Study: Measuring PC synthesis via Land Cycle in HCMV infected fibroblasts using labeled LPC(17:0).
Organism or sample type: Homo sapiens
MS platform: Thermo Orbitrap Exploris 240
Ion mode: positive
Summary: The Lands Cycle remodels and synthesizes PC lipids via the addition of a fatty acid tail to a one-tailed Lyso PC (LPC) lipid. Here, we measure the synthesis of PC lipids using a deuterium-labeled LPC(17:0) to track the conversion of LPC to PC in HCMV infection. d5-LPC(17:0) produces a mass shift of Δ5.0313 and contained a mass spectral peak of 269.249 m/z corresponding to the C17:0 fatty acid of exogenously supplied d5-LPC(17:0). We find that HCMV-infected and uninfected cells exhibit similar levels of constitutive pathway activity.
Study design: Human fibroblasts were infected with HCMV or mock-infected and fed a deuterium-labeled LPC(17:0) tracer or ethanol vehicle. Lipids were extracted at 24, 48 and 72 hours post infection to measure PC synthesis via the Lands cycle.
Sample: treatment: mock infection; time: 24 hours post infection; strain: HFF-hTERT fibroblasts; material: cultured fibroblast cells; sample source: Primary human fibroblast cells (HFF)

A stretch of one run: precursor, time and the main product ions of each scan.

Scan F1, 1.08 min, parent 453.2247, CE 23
50.982 243
170.118 185
354.897 185
453.225 999

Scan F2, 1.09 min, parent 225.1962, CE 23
61.994 130
198.197 142
225.196 999

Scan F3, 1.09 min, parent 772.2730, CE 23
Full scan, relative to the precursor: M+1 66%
103.476 530
162.246 602
188.602 588
228.968 999
528.346 576

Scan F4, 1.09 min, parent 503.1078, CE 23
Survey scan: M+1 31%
73.047 324
149.045 322
228.970 295
281.051 528
299.061 999
341.019 349
383.836 284
415.038 718
423.288 299
488.033 288

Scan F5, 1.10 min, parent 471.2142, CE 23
108.060 134
134.102 124
228.964 205
230.178 137
247.029 147
471.215 999

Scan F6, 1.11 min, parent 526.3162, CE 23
100.035 539
118.115 465
140.090 486
191.028 620
202.089 999
228.959 540

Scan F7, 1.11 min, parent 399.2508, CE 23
68.913 236
68.915 205
88.978 253
108.087 217
228.957 525
228.972 999
240.997 226
393.157 240

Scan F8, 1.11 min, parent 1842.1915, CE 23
169.960 463
202.089 999
224.483 539
228.960 520
228.972 500
261.659 470
475.184 517
533.539 558
1046.270 652

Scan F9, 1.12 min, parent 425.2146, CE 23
121.897 167
131.157 154
202.089 360
380.780 175
425.215 999

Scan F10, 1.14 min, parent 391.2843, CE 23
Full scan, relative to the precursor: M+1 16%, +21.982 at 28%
104.292 576
107.821 524
194.237 557
202.066 999
305.631 467
344.666 499

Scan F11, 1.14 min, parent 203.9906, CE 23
51.014 191
66.883 152
77.973 173
129.084 143
184.923 165
202.066 342
202.089 309
203.990 999

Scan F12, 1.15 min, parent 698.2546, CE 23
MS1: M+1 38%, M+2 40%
103.951 441
221.084 509
228.964 999
273.163 460
493.456 538
545.546 443
575.249 572

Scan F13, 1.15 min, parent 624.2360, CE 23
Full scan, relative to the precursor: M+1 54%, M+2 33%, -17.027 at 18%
65.907 830
208.955 838
215.952 925
254.007 915
328.258 950
344.200 999

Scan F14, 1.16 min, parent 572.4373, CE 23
78.033 230
161.846 254
175.151 231
228.968 999
457.873 245
498.295 275
506.455 239
549.151 245

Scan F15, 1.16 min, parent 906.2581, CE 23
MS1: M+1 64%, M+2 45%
122.075 597
202.089 999
228.968 629
242.023 606
252.131 684
307.353 666
382.678 603
410.142 625
603.698 638
633.357 643

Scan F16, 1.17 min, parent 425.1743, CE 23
56.990 257
88.978 299
150.953 298
160.002 255
228.970 330
265.778 270
425.175 999

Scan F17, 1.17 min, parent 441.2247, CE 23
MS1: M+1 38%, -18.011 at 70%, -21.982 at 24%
60.040 37
62.893 37
88.922 35
228.964 59
441.224 999

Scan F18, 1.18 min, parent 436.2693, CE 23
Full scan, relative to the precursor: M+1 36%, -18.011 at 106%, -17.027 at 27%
66.040 681
72.995 651
228.963 999
232.739 670
255.156 701

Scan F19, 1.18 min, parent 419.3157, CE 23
90.062 600
118.097 678
143.183 650
200.064 764
228.959 685
237.094 649
284.979 631
323.064 681
363.171 999

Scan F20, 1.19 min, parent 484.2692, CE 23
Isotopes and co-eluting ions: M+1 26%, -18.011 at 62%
77.944 249
88.062 277
152.991 240
153.818 298
191.862 274
194.034 250
228.966 368
256.222 336
484.275 999

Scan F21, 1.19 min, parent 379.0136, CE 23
57.536 720
64.460 731
66.549 742
67.762 722
69.130 732
77.491 764
103.625 901
130.407 730
228.969 999
293.123 807

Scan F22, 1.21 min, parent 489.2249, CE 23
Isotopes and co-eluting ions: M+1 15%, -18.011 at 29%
182.847 59
186.848 52
202.866 51
348.789 49
489.224 999

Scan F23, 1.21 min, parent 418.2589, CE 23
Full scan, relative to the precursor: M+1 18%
51.973 417
101.042 476
139.835 507
228.969 999
263.787 468

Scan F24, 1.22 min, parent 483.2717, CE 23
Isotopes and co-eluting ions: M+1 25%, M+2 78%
58.998 103
99.038 136
204.966 107
228.962 131
347.912 110
474.801 107
483.271 999

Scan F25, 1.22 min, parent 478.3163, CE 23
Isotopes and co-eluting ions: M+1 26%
51.041 811
101.911 730
102.945 788
137.906 803
149.961 774
153.010 728
170.133 999
228.964 993

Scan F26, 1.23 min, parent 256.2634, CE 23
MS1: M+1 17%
256.263 999

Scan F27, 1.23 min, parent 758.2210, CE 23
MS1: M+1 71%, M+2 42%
221.085 173
239.095 212
281.051 479
299.062 999
341.018 185
355.070 507
359.028 297
415.037 487
429.089 527
503.107 525

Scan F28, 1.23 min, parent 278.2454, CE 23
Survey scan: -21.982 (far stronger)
112.873 463
114.097 450
141.112 459
228.966 694
278.246 999

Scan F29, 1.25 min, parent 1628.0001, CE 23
177.197 912
186.636 809
196.739 855
199.056 857
265.498 862
275.023 885
986.626 933
1229.104 999

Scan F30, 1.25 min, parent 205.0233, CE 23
61.020 83
88.978 216
205.023 999
